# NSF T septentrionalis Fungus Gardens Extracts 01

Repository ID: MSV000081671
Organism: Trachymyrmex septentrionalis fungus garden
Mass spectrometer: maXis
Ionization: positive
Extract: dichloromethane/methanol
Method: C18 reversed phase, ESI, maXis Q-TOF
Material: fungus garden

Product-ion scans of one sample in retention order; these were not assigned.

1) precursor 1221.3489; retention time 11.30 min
Ion m/z                 Relative intensity [%]
-----------------------------------------------
503.113                 15
445.122                 24
431.084                 16
430.091                 21
429.091                 40
373.090                 17
372.099                 18
371.102                 100
359.025                 35
357.066                 16
356.071                 26
355.069                 73
299.063                 25
239.096                 17

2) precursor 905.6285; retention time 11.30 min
Ion m/z                 Relative intensity [%]
-----------------------------------------------
905.622                 100
903.612                 44
886.543                 11
629.271                 11
628.252                 15
627.238                 28
626.246                 12
625.257                 13
609.273                 23
609.241                 12
593.279                 19
590.244                 11
589.242                 17
339.107                 12

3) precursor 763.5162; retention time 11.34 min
Ion m/z                 Relative intensity [%]
-----------------------------------------------
696.312                 33
666.307                 30
665.322                 39
664.317                 100
663.447                 20
663.356                 22
650.278                 20
610.250                 34
607.408                 20
495.251                 17
356.080                 18
301.057                 22
225.052                 23
208.032                 16

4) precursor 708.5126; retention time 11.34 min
Ion m/z                 Relative intensity [%]
-----------------------------------------------
664.445                 7
663.451                 19
609.396                 6
608.392                 41
607.388                 78
553.340                 8
552.333                 36
551.326                 100
496.269                 16
495.264                 54
439.203                 8

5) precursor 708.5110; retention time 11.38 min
Ion m/z                 Relative intensity [%]
-----------------------------------------------
687.446                 4
664.455                 14
663.456                 34
609.394                 9
608.397                 25
607.391                 77
553.339                 5
552.327                 38
551.328                 100
496.266                 17
495.268                 54

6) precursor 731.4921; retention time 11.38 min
Ion m/z                 Relative intensity [%]
-----------------------------------------------
720.380                 12
692.934                 6
691.420                 8
688.441                 23
687.444                 100
686.438                 79
663.456                 9
662.448                 7
647.411                 34
608.386                 6
606.275                 6
552.333                 15
551.331                 6
495.274                 13

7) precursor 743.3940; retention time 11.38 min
Ion m/z                 Relative intensity [%]
-----------------------------------------------
741.497                 7
687.438                 5
686.441                 45
685.436                 100
607.393                 6
552.327                 5
551.328                 12

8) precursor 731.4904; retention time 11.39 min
Ion m/z                 Relative intensity [%]
-----------------------------------------------
690.435                 11
688.449                 38
687.441                 100
686.440                 90
685.484                 9
685.449                 10
664.458                 8
663.445                 12
648.429                 11
647.416                 18
607.388                 24
551.312                 16
305.130                 8
199.149                 12

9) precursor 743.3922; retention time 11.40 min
Ion m/z                 Relative intensity [%]
-----------------------------------------------
741.506                 35
687.448                 14
686.438                 33
685.434                 100
607.386                 9
552.331                 5
551.326                 6
495.267                 8

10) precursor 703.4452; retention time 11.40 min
Ion m/z                 Relative intensity [%]
-----------------------------------------------
701.430                 8
700.568                 7
687.436                 26
686.441                 63
685.437                 100
663.455                 8
607.390                 14
551.326                 13
450.268                 7
350.158                 16
304.158                 7
263.167                 6
263.130                 7
225.046                 7

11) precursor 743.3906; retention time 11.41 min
Ion m/z                 Relative intensity [%]
-----------------------------------------------
741.502                 100
687.440                 7
686.442                 23
685.436                 94
615.392                 6
607.382                 4
349.200                 5
335.276                 4

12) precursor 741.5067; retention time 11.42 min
Ion m/z                 Relative intensity [%]
-----------------------------------------------
741.507                 100
739.540                 4
701.036                 2
687.429                 4
686.443                 6
685.435                 20
685.355                 3
642.493                 3
623.377                 3
558.362                 2
496.295                 3
434.145                 3
359.034                 3
177.157                 3

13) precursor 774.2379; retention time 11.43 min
Ion m/z                 Relative intensity [%]
-----------------------------------------------
607.386                 8
551.332                 12
537.963                 10
536.974                 21
535.972                 30
534.972                 100
479.955                 9
462.957                 10
449.265                 12
401.988                 13
355.070                 17
299.059                 17
285.012                 8
267.996                 7

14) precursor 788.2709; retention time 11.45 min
Ion m/z                 Relative intensity [%]
-----------------------------------------------
672.810                 4
607.398                 6
551.333                 7
311.100                 17
239.079                 7
238.078                 24
237.079                 100
225.044                 5
224.065                 5
223.065                 8

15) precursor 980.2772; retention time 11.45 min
Ion m/z                 Relative intensity [%]
-----------------------------------------------
945.510                 27
923.562                 38
923.514                 69
645.251                 27
503.113                 30
429.086                 38
415.034                 28
359.022                 41
357.070                 27
355.073                 100
299.070                 31
281.047                 35
239.093                 43
225.049                 37

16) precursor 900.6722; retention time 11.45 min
Ion m/z                 Relative intensity [%]
-----------------------------------------------
900.664                 17
897.736                 15
885.551                 19
661.297                 57
625.268                 15
624.251                 36
623.249                 100
622.249                 16
589.241                 15
575.263                 24
563.223                 44
515.239                 15
391.290                 15
337.091                 15

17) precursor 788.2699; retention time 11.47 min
Ion m/z                 Relative intensity [%]
-----------------------------------------------
311.097                 12
239.079                 9
238.078                 29
237.079                 100
225.040                 10

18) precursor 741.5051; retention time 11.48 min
Ion m/z                 Relative intensity [%]
-----------------------------------------------
741.511                 100
685.445                 1
662.683                 1
630.539                 1
616.508                 1
615.369                 1
593.269                 1
589.453                 2
503.257                 1
327.232                 2
255.210                 1
230.143                 2
227.102                 1
219.175                 2

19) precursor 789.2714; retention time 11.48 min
Ion m/z                 Relative intensity [%]
-----------------------------------------------
607.397                 4
239.081                 11
238.078                 24
237.080                 100

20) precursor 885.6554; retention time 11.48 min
Ion m/z                 Relative intensity [%]
-----------------------------------------------
885.656                 100
883.237                 17
611.247                 45
609.275                 35
593.279                 46
314.094                 21
299.061                 22
293.172                 14
282.074                 13
241.075                 14
240.074                 20
239.074                 76
238.083                 51
237.079                 88

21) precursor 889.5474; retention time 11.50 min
Ion m/z                 Relative intensity [%]
-----------------------------------------------
889.553                 77
887.663                 9
887.563                 44
886.640                 11
886.239                 7
885.647                 11
612.257                 21
611.251                 100
610.254                 13
608.285                 9
593.275                 16
552.228                 10
551.230                 41
369.130                 7

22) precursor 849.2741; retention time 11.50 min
Ion m/z                 Relative intensity [%]
-----------------------------------------------
847.636                 22
676.489                 14
371.102                 19
361.019                 15
359.025                 28
357.071                 18
356.076                 31
355.068                 100
341.027                 18
303.022                 13
300.065                 14
299.060                 31
285.006                 19
223.064                 15

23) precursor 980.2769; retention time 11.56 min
Ion m/z                 Relative intensity [%]
-----------------------------------------------
921.765                 16
503.099                 20
431.090                 37
430.087                 40
429.085                 45
416.029                 25
415.041                 22
359.026                 55
355.066                 100
300.064                 27
299.064                 42
281.051                 22
239.096                 35
225.042                 29

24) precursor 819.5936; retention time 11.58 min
Ion m/z                 Relative intensity [%]
-----------------------------------------------
819.597                 100
817.581                 48
761.589                 4
708.464                 2
707.468                 7
705.450                 4
661.486                 3
595.360                 3
352.149                 3
351.133                 2
308.150                 4
297.090                 2
296.084                 2
262.144                 2

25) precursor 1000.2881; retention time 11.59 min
Ion m/z                 Relative intensity [%]
-----------------------------------------------
998.689                 15
942.577                 17
431.088                 21
430.087                 33
429.087                 40
373.084                 16
371.102                 39
360.027                 23
359.030                 50
357.067                 35
356.072                 42
355.069                 100
299.067                 34
297.082                 21

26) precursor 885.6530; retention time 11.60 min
Ion m/z                 Relative intensity [%]
-----------------------------------------------
885.651                 100
883.630                 6
882.683                 5
871.550                 5
610.274                 17
609.272                 45
608.272                 5
594.266                 7
592.275                 7
591.265                 4
535.273                 5
359.042                 5
313.215                 5
301.054                 4

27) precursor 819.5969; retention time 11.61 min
Ion m/z                 Relative intensity [%]
-----------------------------------------------
819.595                 100
817.578                 24
803.949                 2
763.553                 2
708.501                 2
705.459                 2
651.397                 2
505.961                 2
349.167                 2
323.144                 2
313.089                 6
307.059                 2
255.236                 2
247.170                 2

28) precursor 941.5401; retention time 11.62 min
Ion m/z                 Relative intensity [%]
-----------------------------------------------
941.547                 100
923.524                 51
882.523                 31
812.643                 43
644.256                 79
643.271                 60
617.471                 29
585.246                 32
584.234                 29
558.220                 64
355.072                 81
299.066                 59
238.083                 32
237.078                 42

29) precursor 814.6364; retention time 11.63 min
Ion m/z                 Relative intensity [%]
-----------------------------------------------
812.684                 20
811.653                 21
806.516                 20
573.008                 17
497.333                 19
434.664                 23
426.016                 23
323.149                 43
313.093                 48
307.119                 16
295.077                 100
293.058                 27
267.085                 46
203.073                 45

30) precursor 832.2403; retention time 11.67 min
Ion m/z                 Relative intensity [%]
-----------------------------------------------
720.460                 11
429.091                 15
416.039                 14
415.039                 11
359.028                 20
357.068                 12
356.072                 40
355.070                 100
299.064                 33
285.005                 12
281.052                 12
240.097                 10
239.096                 17
225.043                 17

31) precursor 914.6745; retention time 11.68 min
Ion m/z                 Relative intensity [%]
-----------------------------------------------
914.671                 100
912.659                 31
783.617                 13
591.256                 40
557.243                 13
441.250                 18
391.281                 16
329.120                 15
311.111                 71
309.098                 15
294.181                 26
293.165                 33
293.109                 16
275.094                 15

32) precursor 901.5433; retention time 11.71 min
Ion m/z                 Relative intensity [%]
-----------------------------------------------
901.544                 52
899.765                 16
899.664                 79
897.743                 27
887.561                 16
885.544                 16
659.286                 19
624.253                 60
623.251                 100
606.284                 21
563.227                 23
532.247                 17
520.240                 29
519.244                 16

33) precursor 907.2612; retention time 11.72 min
Ion m/z                 Relative intensity [%]
-----------------------------------------------
905.572                 32
904.566                 67
903.564                 77
886.555                 41
885.545                 40
555.234                 29
520.247                 38
429.090                 100
359.027                 46
355.071                 93
348.143                 29
341.017                 29
239.099                 31
225.042                 32

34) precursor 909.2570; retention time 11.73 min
Ion m/z                 Relative intensity [%]
-----------------------------------------------
905.564                 33
555.233                 73
432.085                 28
431.083                 34
430.084                 37
429.088                 51
359.025                 100
357.065                 31
356.070                 54
355.068                 92
299.061                 58
241.096                 24
239.092                 26
225.042                 56

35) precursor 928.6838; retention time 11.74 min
Ion m/z                 Relative intensity [%]
-----------------------------------------------
928.686                 100
926.667                 26
926.553                 17
925.781                 6
925.538                 16
924.766                 5
908.539                 6
628.266                 10
627.254                 5
571.232                 4
363.161                 5
362.163                 4
357.076                 6
299.073                 4

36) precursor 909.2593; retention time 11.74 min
Ion m/z                 Relative intensity [%]
-----------------------------------------------
906.563                 26
905.570                 58
887.563                 40
608.293                 32
555.238                 53
430.085                 28
429.091                 52
360.026                 26
359.026                 56
357.067                 36
356.072                 40
355.069                 100
299.062                 38
239.095                 61

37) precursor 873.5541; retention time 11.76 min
Ion m/z                 Relative intensity [%]
-----------------------------------------------
873.552                 100
844.601                 2
813.564                 2
594.270                 3
592.270                 3
574.415                 3
533.256                 2
519.360                 2
495.356                 2
441.277                 2
275.278                 2
261.176                 2
255.231                 2
193.067                 3

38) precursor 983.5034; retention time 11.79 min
Ion m/z                 Relative intensity [%]
-----------------------------------------------
927.554                 26
926.549                 31
925.548                 100
908.556                 17
907.532                 13
889.480                 9
657.270                 13
628.268                 39
627.260                 18
620.248                 10
597.254                 20
542.222                 19
489.049                 8
355.075                 9

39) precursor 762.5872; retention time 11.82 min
Ion m/z                 Relative intensity [%]
-----------------------------------------------
762.589                 100
760.586                 2
652.478                 3
651.467                 10
650.467                 20
607.478                 3
604.454                 3
576.390                 2
539.337                 3
492.325                 4
418.293                 2
418.252                 3
362.197                 5
306.135                 5

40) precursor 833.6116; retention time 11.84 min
Ion m/z                 Relative intensity [%]
-----------------------------------------------
833.611                 100
831.594                 13
774.585                 5
773.595                 8
355.070                 9
287.104                 3
286.099                 3
285.098                 22
281.050                 3
267.086                 8
249.073                 5
240.093                 9
239.094                 7
221.082                 5

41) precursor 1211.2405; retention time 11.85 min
Ion m/z                 Relative intensity [%]
-----------------------------------------------
1209.215                5
1157.272                15
1156.282                15
1155.277                29
1154.278                83
1153.278                88
1152.282                84
1151.283                100
1150.766                5
980.084                 5
818.012                 5
541.126                 9
297.080                 6
222.088                 8

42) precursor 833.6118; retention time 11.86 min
Ion m/z                 Relative intensity [%]
-----------------------------------------------
833.613                 100
831.593                 39
774.571                 6
773.613                 8
771.570                 5
720.467                 5
661.476                 5
415.033                 5
359.024                 5
356.076                 6
355.071                 6
299.060                 11
285.097                 15
267.087                 13

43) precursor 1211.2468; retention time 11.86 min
Ion m/z                 Relative intensity [%]
-----------------------------------------------
1156.421                7
1156.291                9
1155.274                44
1154.272                47
1153.282                81
1152.282                65
1151.292                100
935.582                 6
894.022                 5
817.987                 6
760.046                 5
759.011                 6
681.370                 5
541.146                 6

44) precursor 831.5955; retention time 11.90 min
Ion m/z                 Relative intensity [%]
-----------------------------------------------
831.596                 100
829.642                 5
828.626                 5
773.589                 6
519.375                 4
286.097                 5
285.096                 16
283.087                 4
267.090                 15
265.073                 5
250.076                 4
239.095                 4
223.096                 4
193.087                 4

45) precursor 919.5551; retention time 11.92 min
Ion m/z                 Relative intensity [%]
-----------------------------------------------
919.556                 43
917.539                 100
902.546                 12
901.541                 26
683.281                 20
678.293                 12
598.250                 11
504.250                 13
503.244                 70
429.090                 10
380.165                 30
378.157                 12
362.157                 38
360.141                 30

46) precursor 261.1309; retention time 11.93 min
Ion m/z                 Relative intensity [%]
-----------------------------------------------
261.130                 100
259.150                 9
245.144                 5
245.115                 6
220.167                 12
215.132                 8
204.060                 7

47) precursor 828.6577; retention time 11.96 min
Ion m/z                 Relative intensity [%]
-----------------------------------------------
771.583                 19
527.357                 24
477.219                 18
433.254                 22
390.229                 19
355.089                 19
337.133                 20
285.097                 64
283.083                 45
267.086                 100
265.071                 33
249.076                 67
223.094                 18
195.104                 41

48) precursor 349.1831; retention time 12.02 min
Ion m/z                 Relative intensity [%]
-----------------------------------------------
349.184                 100
347.202                 12
347.159                 7
309.147                 13

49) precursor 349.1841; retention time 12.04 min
Ion m/z                 Relative intensity [%]
-----------------------------------------------
349.183                 100
347.169                 16
310.355                 5
292.959                 8
235.126                 2

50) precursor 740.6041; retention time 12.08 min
Ion m/z                 Relative intensity [%]
-----------------------------------------------
722.529                 14
685.449                 16
683.373                 16
624.503                 23
459.808                 13
439.820                 14
257.074                 16
256.828                 16
240.057                 41
239.055                 100
223.061                 16
221.043                 52
195.075                 14
191.027                 16

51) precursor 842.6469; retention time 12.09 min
Ion m/z                 Relative intensity [%]
-----------------------------------------------
842.650                 100
840.641                 6
837.145                 3
788.347                 2
730.518                 4
684.321                 3
614.483                 7
613.486                 3
475.298                 3
433.226                 3
404.836                 3
402.045                 3
349.208                 3
305.214                 3

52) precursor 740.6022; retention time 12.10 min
Ion m/z                 Relative intensity [%]
-----------------------------------------------
629.439                 12
600.496                 24
599.502                 24
459.184                 14
385.972                 14
309.217                 12
268.001                 14
257.067                 32
241.059                 14
239.053                 100
229.006                 19
222.059                 16
221.048                 12
177.062                 20

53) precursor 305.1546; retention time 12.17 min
Ion m/z                 Relative intensity [%]
-----------------------------------------------
303.247                 60
280.004                 100
260.054                 89
252.870                 74
252.152                 54
245.079                 82
241.167                 99
241.150                 99
239.888                 38
225.112                 85
222.187                 96

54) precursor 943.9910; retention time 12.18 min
Ion m/z                 Relative intensity [%]
-----------------------------------------------
944.004                 21
684.639                 33
683.642                 79
682.633                 100
681.705                 13
664.622                 12
646.634                 12
492.217                 13
358.293                 11
350.011                 11
325.217                 13
301.291                 15
300.289                 16
282.274                 16

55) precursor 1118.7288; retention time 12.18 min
Ion m/z                 Relative intensity [%]
-----------------------------------------------
768.357                 4
699.671                 4
698.652                 16
697.653                 76
696.650                 100
695.658                 5
679.642                 11
550.488                 5
372.181                 4
293.083                 4

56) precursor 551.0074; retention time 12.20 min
Ion m/z                 Relative intensity [%]
-----------------------------------------------
545.970                 36
510.971                 48
442.466                 50
441.467                 42
416.477                 38
415.978                 37
402.170                 53
398.472                 35
385.458                 35
377.455                 100
295.691                 39
278.861                 35
231.967                 36
226.054                 35

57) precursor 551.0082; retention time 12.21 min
Ion m/z                 Relative intensity [%]
-----------------------------------------------
545.959                 100
543.954                 87
508.473                 73
498.475                 89
481.494                 65
471.953                 73
451.718                 65
441.972                 78
440.466                 64
421.519                 70
391.201                 75
386.738                 63
377.023                 63
375.998                 63

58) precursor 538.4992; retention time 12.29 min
Ion m/z                 Relative intensity [%]
-----------------------------------------------
522.559                 49
498.500                 50
475.107                 64
453.952                 64
424.487                 50
378.285                 46
377.860                 46
343.871                 47
340.099                 47
336.796                 55
250.935                 100
233.891                 54
225.051                 52
204.901                 56

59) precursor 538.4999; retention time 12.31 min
Ion m/z                 Relative intensity [%]
-----------------------------------------------
515.335                 65
497.242                 84
494.742                 77
482.983                 70
439.687                 79
432.759                 70
431.236                 70
430.758                 94
422.716                 67
421.489                 97
412.281                 70
401.444                 77
325.199                 100
232.928                 66

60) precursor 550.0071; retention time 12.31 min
Ion m/z                 Relative intensity [%]
-----------------------------------------------
532.457                 72
527.015                 75
481.989                 75
471.692                 78
465.413                 74
453.949                 88
441.529                 100
421.996                 85
416.223                 75
370.736                 79
302.820                 76
230.906                 78
207.983                 82
169.001                 84
